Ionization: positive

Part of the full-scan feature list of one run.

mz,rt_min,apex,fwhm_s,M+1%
578.557,16.74,6.1e1,3,-
594.592,16.83,7.9e1,14,-
634.629,16.83,6.3e1,4,54
648.638,16.84,6.7e1,35,-
608.604,16.87,7.8e1,20,56
618.591,16.90,6.2e1,19,-
541.119,16.91,1.5e2,6,50
538.161,16.91,1.1e2,5,35
620.613,16.91,7.1e1,7,-
536.164,16.92,2.5e2,6,-
537.164,16.92,1.5e2,5,-
542.117,16.92,8.9e1,4,-
265.964,16.92,6.8e1,13,-
622.623,16.93,7.7e1,26,-
578.563,16.96,6.9e1,22,-
606.594,16.97,8.4e1,92,59
622.614,16.98,7.0e1,4,-
648.645,16.99,6.5e1,3,-
707.169,17.01,2.0e2,3,-
708.171,17.01,1.5e2,3,-
709.163,17.01,1.1e2,3,57
250.176,17.03,4.9e2,5,20
266.173,17.03,2.4e2,4,-
284.182,17.03,6.2e1,4,-
675.671,17.04,3.7e3,3,49
338.875,17.04,1.9e3,4,-
339.275,17.04,1.3e3,2,-
340.026,17.04,1.0e3,4,-
338.773,17.04,9.5e2,3,-
340.779,17.04,6.4e2,3,-
339.652,17.04,5.9e2,4,-
406.325,17.04,5.2e2,4,27
340.167,17.04,3.9e2,2,-
340.271,17.04,3.6e2,3,-
341.298,17.04,3.4e2,3,-
339.007,17.04,3.2e2,3,-
340.923,17.04,3.1e2,2,-
341.158,17.04,3.0e2,2,-
339.512,17.04,2.8e2,3,-
697.655,17.04,2.8e2,3,51
228.196,17.04,2.4e2,4,13
339.793,17.04,2.1e2,3,-
340.533,17.04,1.7e2,2,-
376.318,17.04,7.0e1,3,-
321.311,17.05,8.3e2,4,-
322.319,17.05,2.4e2,5,-
360.326,17.05,2.4e2,4,28
407.327,17.05,1.3e2,4,-
303.304,17.05,1.1e2,3,-
374.308,17.05,8.6e1,3,-
338.106,17.06,9.0e1,4,-
650.657,17.06,7.3e1,6,-
312.325,17.07,3.9e2,4,35
594.599,17.09,9.5e1,4,-
638.657,17.09,6.1e1,7,-
592.571,17.10,1.1e2,7,-
636.634,17.10,9.1e1,24,47
564.543,17.10,8.2e1,20,-
662.655,17.10,7.3e1,17,-
580.578,17.11,9.5e1,39,50
550.526,17.11,7.3e1,15,-
413.269,17.12,7.2e1,20,-
441.296,17.12,3.2e2,16,32
578.556,17.12,8.3e1,11,-
596.604,17.12,8.1e1,20,-
538.532,17.12,7.0e1,9,-
443.326,17.12,6.6e1,5,-
664.673,17.12,6.2e1,11,-
607.589,17.12,6.1e1,19,-
646.620,17.13,8.5e1,35,55
632.608,17.13,7.6e1,17,-
624.636,17.13,7.3e1,14,-
568.576,17.13,7.3e1,41,37
674.647,17.13,6.2e1,11,-
630.592,17.15,6.9e1,18,-
562.529,17.16,6.5e1,22,-
576.550,17.16,6.1e1,5,-
622.623,17.17,9.5e1,20,-
566.561,17.17,9.2e1,20,-
618.591,17.17,8.6e1,15,-
592.576,17.19,1.0e2,37,61
634.622,17.19,9.7e1,44,-
621.607,17.19,6.2e1,4,-
634.617,17.20,9.9e1,6,-
442.306,17.20,9.1e1,5,-
604.575,17.20,8.8e1,22,-
582.590,17.21,7.8e1,9,-
158.964,17.21,7.4e1,10,-
419.315,17.22,1.5e2,14,-
602.557,17.22,6.4e1,7,-
648.641,17.23,9.5e1,13,-
538.527,17.23,6.4e1,3,-
421.326,17.24,7.9e1,5,-
594.590,17.25,1.1e2,43,-
663.459,17.25,8.4e1,7,-
694.495,17.26,6.3e1,7,63
685.436,17.27,2.4e2,6,54
764.534,17.27,2.1e2,6,-
708.514,17.27,1.4e2,6,48
763.512,17.27,1.1e2,7,-
